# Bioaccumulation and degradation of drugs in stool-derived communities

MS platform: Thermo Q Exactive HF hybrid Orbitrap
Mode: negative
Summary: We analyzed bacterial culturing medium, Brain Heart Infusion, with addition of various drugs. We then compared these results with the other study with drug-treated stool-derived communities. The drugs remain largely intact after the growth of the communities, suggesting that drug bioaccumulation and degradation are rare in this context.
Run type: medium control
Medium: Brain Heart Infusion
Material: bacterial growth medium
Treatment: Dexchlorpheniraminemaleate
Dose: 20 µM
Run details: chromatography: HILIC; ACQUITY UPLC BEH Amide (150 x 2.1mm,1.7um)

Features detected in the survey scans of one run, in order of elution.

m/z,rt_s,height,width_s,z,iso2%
300.157,136,8.1e5,2,-,-
215.067,136,7.6e5,2,-,-
112.895,136,7.6e5,2,-,-
247.049,136,6.6e5,1,-,-
182.834,136,6.3e5,2,-,-
527.192,136,5.5e5,1,-,-
257.114,136,4.4e5,2,-,-
316.151,136,4.4e5,5,-,-
212.056,136,4.4e5,2,-,-
228.037,136,4.3e5,2,-,-
164.002,136,4.3e5,2,-,-
320.102,136,4.1e5,1,-,-
407.152,136,4.0e5,1,-,-
254.067,136,4.0e5,2,-,-
449.181,136,3.9e5,2,-,-
483.246,136,3.8e5,5,-,-
442.231,136,3.8e5,2,-,-
462.246,136,3.7e5,2,-,-
491.215,136,3.2e5,1,-,-
112.040,136,3.2e5,2,-,-
159.029,136,3.1e5,2,-,-
459.158,136,3.1e5,2,-,-
245.078,136,3.1e5,2,-,-
322.117,136,3.1e5,2,-,-
386.157,136,2.9e5,1,-,-
252.112,136,2.5e5,2,-,-
360.178,136,2.3e5,1,-,-
415.202,136,2.2e5,5,-,-
134.865,136,1.8e5,6,-,-
200.092,136,1.6e5,8,-,-
199.108,136,1.4e5,2,-,-
172.061,136,1.4e5,3,-,-
457.163,136,5.4e5,2,-,-
105.018,136,1.9e5,6,-,-
253.094,137,4.8e5,1,-,-
127.051,137,2.3e5,2,-,-
95.807,137,2.2e5,2,-,-
95.809,137,1.6e5,2,-,-
467.191,137,1.4e6,2,1,8
238.004,137,1.3e6,2,-,-
120.927,137,7.0e5,3,-,-
249.088,137,4.8e5,1,-,-
240.001,137,4.7e5,2,-,-
360.977,137,4.5e5,2,-,-
407.173,137,4.3e5,1,-,-
208.114,137,3.6e5,2,-,-
116.050,137,3.0e5,2,-,-
321.966,137,3.0e5,2,-,-
196.072,137,2.8e5,5,-,-
362.974,137,2.0e5,2,-,-
444.938,137,1.7e5,2,-,-
204.080,137,1.6e5,2,-,-
406.117,137,1.1e6,2,1,-
445.128,137,1.0e6,2,1,-
454.967,137,6.1e5,2,-,-
241.038,137,5.9e5,2,-,-
490.079,137,5.6e5,2,-,-
451.068,137,5.5e5,2,-,-
165.068,137,4.6e5,2,-,-
551.320,137,3.8e5,6,1,-
210.077,137,3.7e5,2,-,-
405.927,137,3.5e5,2,-,-
574.040,137,3.5e5,2,-,-
292.075,137,3.4e5,2,-,-
325.000,137,3.2e5,2,-,-
529.090,137,2.9e5,2,-,-
551.153,137,2.4e5,2,-,-
236.104,137,2.4e5,2,-,-
62.009,137,2.3e5,2,-,-
62.008,137,2.2e5,2,-,-
407.924,137,1.8e5,2,-,-
165.112,137,1.8e5,2,-,-
165.034,137,1.7e5,2,-,-
456.965,137,1.4e5,2,-,-
489.888,137,1.4e5,2,-,-
291.146,138,1.3e6,3,1,-
417.226,138,1.1e6,2,1,-
499.918,138,8.5e5,2,1,20
238.131,138,3.1e5,2,-,-
538.928,138,2.2e5,2,-,-
375.108,138,2.1e5,2,-,-
342.178,138,2.1e5,2,-,-
164.663,138,1.8e5,2,-,-
163.482,138,1.6e5,2,-,-
144.045,138,1.6e5,3,-,-
184.072,138,6.3e5,4,-,-
242.078,138,5.3e5,3,-,-
583.879,138,3.8e5,2,-,-
288.084,138,3.6e5,3,-,-
667.841,138,2.1e5,2,-,-
543.190,138,1.8e5,2,-,-
384.155,138,1.5e5,4,-,-
397.246,139,6.6e5,5,1,-
383.242,139,5.0e5,1,-,-
333.122,139,4.7e5,1,-,-
431.230,139,4.7e5,3,1,-
337.152,139,3.7e5,2,-,-
410.170,139,3.3e5,4,-,-
375.060,139,2.5e5,2,-,-
300.135,139,2.5e5,2,-,-
372.812,139,2.0e5,5,-,-
245.093,139,1.9e5,2,-,-
211.062,139,1.9e5,2,-,-
392.194,139,1.4e5,2,-,-
464.805,139,1.2e6,3,1,35
291.099,139,1.1e6,3,1,-
363.179,139,1.1e6,3,-,-
299.138,139,9.7e5,2,-,-
247.112,139,8.5e5,2,1,-
381.972,139,7.1e5,2,-,-
409.184,139,5.7e5,3,1,-
425.204,139,5.7e5,3,1,-
298.010,139,5.5e5,2,-,-
632.729,139,4.2e5,3,-,-
550.765,139,4.1e5,3,-,-
465.933,139,3.8e5,2,-,-
153.032,139,2.4e5,2,-,-
634.726,139,2.1e5,2,-,-
282.156,139,2.1e5,3,-,-
716.690,139,1.8e5,3,-,-
345.086,139,1.7e5,4,-,-
456.774,139,1.6e5,3,-,-
279.084,139,1.6e5,3,-,-
261.124,140,1.5e6,3,1,-
548.767,140,8.9e5,2,-,-
170.056,140,4.4e5,2,-,-
549.894,140,2.8e5,2,-,-
633.857,140,2.4e5,2,-,-
211.082,140,2.3e5,3,-,-
131.084,140,2.1e5,3,-,-
288.851,140,2.1e5,5,-,-
439.220,140,2.1e5,3,-,-
454.776,140,1.8e5,3,-,-
717.817,140,1.8e5,2,-,-
197.066,140,1.0e6,3,1,-
243.062,140,1.0e6,2,1,-
200.067,140,7.5e5,2,-,-
429.218,140,5.5e5,3,1,-
224.115,140,4.8e5,2,-,-
370.815,140,3.0e5,4,-,-
176.092,140,2.3e5,3,-,-
538.738,140,1.8e5,2,-,-
318.158,140,1.5e6,2,-,-
311.102,140,1.0e6,3,1,10
364.163,140,4.9e5,2,-,-
468.148,140,3.4e5,3,-,-
196.946,140,2.6e5,3,-,-
479.024,140,1.5e5,2,-,-
377.112,140,1.4e5,3,-,-
141.066,140,1.3e5,3,-,-
310.151,141,9.6e5,2,1,-
293.151,141,8.2e5,4,-,-
332.165,141,6.6e5,3,1,-
333.178,141,5.2e5,2,-,-
287.173,141,4.5e5,2,-,-
395.063,141,1.9e5,2,-,-
616.245,141,1.8e5,2,-,-
119.034,141,8.2e5,3,-,-
237.099,141,3.3e5,3,-,-
498.203,141,1.7e5,2,-,-
185.045,142,5.5e5,3,-,-
455.288,142,3.1e5,2,-,-
228.137,142,2.4e5,3,-,-
323.149,142,2.0e5,3,-,-
232.119,142,1.8e5,3,-,-
428.251,142,1.5e5,3,-,-
259.130,142,1.4e5,3,-,-
336.170,142,9.9e5,2,-,-
360.131,142,7.6e5,2,-,-
364.188,142,7.6e5,3,1,-
357.214,142,7.0e5,3,1,-
448.230,142,5.5e5,2,-,-
263.117,142,4.0e5,2,-,-
210.124,142,3.7e5,2,-,-
362.176,142,3.6e5,3,-,-
421.222,142,3.1e5,2,-,-
385.246,142,2.9e5,2,-,-
231.098,142,2.8e5,3,-,-
279.099,142,2.8e5,2,-,-
229.050,142,2.6e5,2,-,-
366.180,142,2.5e5,2,-,-
346.162,142,2.4e5,2,-,-
477.284,142,2.4e5,2,-,-
389.194,142,2.4e5,4,-,-
399.188,142,2.2e5,3,-,-
528.341,142,2.1e5,2,-,-
231.992,142,1.9e5,2,-,-
218.103,142,1.9e5,2,-,-
136.076,142,1.8e5,2,-,-
629.331,142,1.7e5,2,-,-
260.071,142,1.7e5,3,-,-
183.041,142,1.7e5,2,-,-
134.864,142,1.7e5,7,-,-
415.257,142,1.7e5,3,-,-
123.055,142,1.5e5,2,-,-
612.337,142,1.5e5,2,-,-
140.985,142,1.3e5,4,-,-
527.247,142,1.4e6,2,1,-
113.024,142,1.2e6,3,-,-
229.083,142,9.1e5,2,1,-
254.067,142,9.0e5,2,1,-
256.059,142,8.0e5,2,-,-
265.989,142,8.0e5,2,-,-
210.088,142,6.4e5,2,-,-
143.034,142,6.4e5,3,-,-
201.088,142,6.2e5,2,-,-
406.105,142,5.8e5,2,-,-
348.160,142,5.6e5,3,1,-
480.256,142,5.3e5,3,1,-
101.024,142,5.3e5,4,-,-
61.987,142,4.9e5,3,-,-
401.241,142,4.8e5,2,-,-
491.194,142,4.7e5,2,1,-
377.193,142,4.3e5,3,-,-
334.177,142,4.2e5,2,-,-
172.061,142,4.1e5,2,-,-
272.125,142,4.0e5,3,-,-
356.138,142,4.0e5,2,-,-
360.099,142,3.9e5,2,-,-
275.089,142,3.5e5,2,-,-
537.304,142,3.5e5,2,-,-
284.071,142,3.4e5,2,-,-
361.107,142,3.4e5,3,-,-
131.034,142,3.1e5,4,-,-
194.012,142,3.0e5,2,-,-
235.072,142,2.7e5,2,-,-
258.056,142,2.7e5,2,-,-
274.022,142,2.7e5,2,-,-
317.021,142,2.6e5,2,-,-
94.994,142,2.6e5,3,-,-
286.141,142,2.5e5,2,-,-
454.268,142,2.5e5,3,-,-
267.986,142,2.5e5,2,-,-
211.072,142,2.4e5,3,-,-
338.167,142,2.3e5,2,-,-
289.141,142,2.2e5,4,-,-
74.024,142,2.1e5,3,-,-
492.258,142,2.1e5,2,-,-
240.099,142,2.1e5,2,-,-
355.162,142,2.0e5,2,-,-
206.057,142,1.9e5,3,-,-
257.114,142,1.9e5,3,-,-
500.225,142,1.9e5,2,-,-
424.122,142,1.8e5,2,-,-
94.980,142,1.7e5,2,-,-
687.421,142,1.7e5,3,-,-
461.241,142,1.6e5,3,-,-
180.899,142,1.6e5,3,-,-
413.241,142,1.5e5,6,-,-
116.928,142,1.4e5,3,-,-
260.125,142,1.3e5,3,-,-
266.088,143,9.7e5,2,-,-
71.013,143,7.8e5,4,-,-
545.283,143,7.2e5,3,1,-
189.040,143,7.2e5,2,-,-
350.172,143,5.3e5,2,1,69
354.126,143,5.1e5,2,-,-
366.046,143,4.4e5,2,-,-
220.082,143,4.3e5,2,-,-
371.230,143,3.8e5,3,-,-
501.304,143,3.6e5,2,-,-
427.256,143,3.0e5,3,-,-
311.108,143,2.9e5,1,-,-
615.315,143,2.7e5,2,-,-
395.167,143,2.5e5,2,-,-
298.177,143,2.5e5,5,-,-
242.052,143,2.4e5,2,-,-
301.141,143,2.4e5,2,-,-
243.146,143,1.9e5,2,-,-
429.272,143,1.8e5,3,-,-
174.077,143,1.7e5,3,-,-
182.996,143,1.7e5,2,-,-
356.123,143,1.5e5,2,-,-
219.077,143,1.5e5,2,-,-
171.077,143,1.4e5,3,-,-
652.369,143,1.3e5,3,-,-
128.959,143,1.4e6,3,-,-
427.176,143,1.3e6,3,1,-
174.040,143,1.1e6,2,-,-
551.284,143,9.3e5,2,1,-
279.135,143,8.4e5,3,-,-
356.183,143,7.8e5,4,1,-
296.099,143,7.7e5,3,-,-
201.124,143,6.0e5,2,-,-
364.128,143,5.8e5,4,1,35
819.427,143,5.4e5,2,1,-
399.164,143,5.1e5,2,-,-
241.094,143,5.0e5,4,-,-
273.088,143,4.7e5,2,-,-
453.236,143,4.4e5,2,-,-
387.150,143,3.3e5,2,1,-
324.193,143,3.0e5,3,-,-
440.252,143,2.0e5,5,-,-
159.029,143,1.7e5,2,-,-
445.169,143,1.5e5,2,-,-
452.216,143,1.5e5,2,-,-
633.326,144,4.5e5,4,1,-
283.069,144,3.8e5,2,-,-
393.201,144,2.3e5,2,-,-
246.088,144,1.9e5,2,-,-
264.055,144,1.6e5,3,-,-
152.048,144,1.6e5,2,-,-
525.305,144,1.5e5,3,-,-
226.131,144,6.5e5,2,-,-
534.297,144,3.7e5,2,-,-
514.325,144,1.8e5,3,-,-
272.136,144,1.3e5,3,-,-
420.235,144,1.3e5,2,-,-
400.170,145,1.3e6,2,1,-
190.928,145,7.7e5,5,-,-
146.938,145,4.3e5,4,-,-
137.986,145,2.4e5,3,-,-
253.119,145,1.4e5,4,-,-
406.220,145,1.3e6,2,1,-
573.362,145,1.3e6,2,1,-
310.078,145,9.9e5,2,-,-
502.325,145,7.8e5,2,1,-
431.288,145,3.6e5,2,-,-
417.199,145,3.5e5,2,-,-
157.061,145,3.3e5,3,-,-
329.133,145,1.8e5,2,-,-
71.545,145,1.4e5,3,-,-
71.544,145,1.4e5,3,-,-
728.346,145,9.5e5,2,1,-
188.056,145,8.5e5,6,-,-
219.044,145,8.5e5,3,-,-
349.173,145,3.3e5,2,-,-
335.183,145,2.9e5,2,-,-
368.120,145,2.7e5,3,-,-
374.087,145,2.4e5,2,-,-
337.126,145,1.9e5,3,-,-
100.003,145,1.7e5,4,-,-
369.214,145,1.4e5,2,-,-
251.117,145,1.4e5,2,-,-
387.225,146,9.5e5,2,1,-
146.045,146,9.1e5,2,-,-
68.995,146,7.9e5,10,-,-
202.072,146,7.7e5,2,-,-
61.987,146,5.9e5,1,-,-
241.083,146,4.2e5,3,-,-
343.199,146,4.1e5,4,-,-
399.108,146,2.9e5,2,-,-
516.250,146,2.7e5,2,-,-
232.082,146,2.3e5,3,-,-
126.055,146,2.3e5,2,-,-
513.304,146,2.2e5,2,-,-
326.109,146,2.1e5,2,-,-
447.246,146,2.1e5,2,-,-
484.278,146,1.9e5,2,-,-
836.432,146,1.5e5,2,-,-
423.201,146,1.4e5,2,-,-
140.071,146,1.4e5,3,-,-
373.173,146,1.4e5,5,-,-
113.024,146,1.2e6,4,-,-
293.974,146,1.1e6,2,-,-
355.163,146,8.5e5,2,1,-
301.141,146,7.5e5,2,1,-
448.230,146,6.9e5,3,1,-
277.119,146,6.8e5,3,1,-
397.020,146,5.3e5,2,-,-
176.002,146,4.7e5,3,-,-
351.060,146,4.5e5,2,-,-
274.120,146,4.4e5,2,-,-
273.088,146,3.9e5,2,-,-
201.051,146,3.5e5,5,-,-
98.024,146,3.2e5,3,-,-
369.178,146,3.0e5,5,1,-
237.099,146,3.0e5,2,-,-
370.136,146,2.9e5,3,-,-
193.073,146,2.8e5,3,-,-
147.029,146,2.6e5,4,-,-
371.230,146,2.3e5,4,-,-
158.045,146,2.1e5,4,-,-
283.945,146,2.0e5,2,-,-
272.125,146,2.0e5,3,-,-
387.061,146,1.9e5,2,-,-
232.005,146,1.8e5,2,-,-
273.109,146,1.7e5,3,-,-
391.138,146,1.6e5,3,-,-
243.099,146,1.6e5,4,-,-
185.093,146,1.5e5,2,-,-
357.178,146,1.5e5,2,-,-
312.193,146,1.4e5,3,-,-
457.184,146,1.4e5,2,-,-
256.059,146,1.3e5,4,-,-
70.029,146,1.3e5,2,-,-
302.136,147,5.9e5,3,-,-
304.134,147,4.9e5,2,1,-
191.019,147,4.0e5,3,-,-
259.049,147,4.0e5,2,-,-
335.073,147,3.3e5,2,-,-
219.077,147,3.1e5,3,-,-
156.093,147,2.9e5,3,-,-
471.283,147,2.8e5,2,-,-
78.985,147,2.6e5,2,-,-
157.025,147,2.6e5,2,-,-
287.968,147,2.5e5,2,-,-
362.176,147,2.3e5,2,-,-
429.199,147,2.3e5,3,-,-
294.083,147,2.1e5,2,-,-
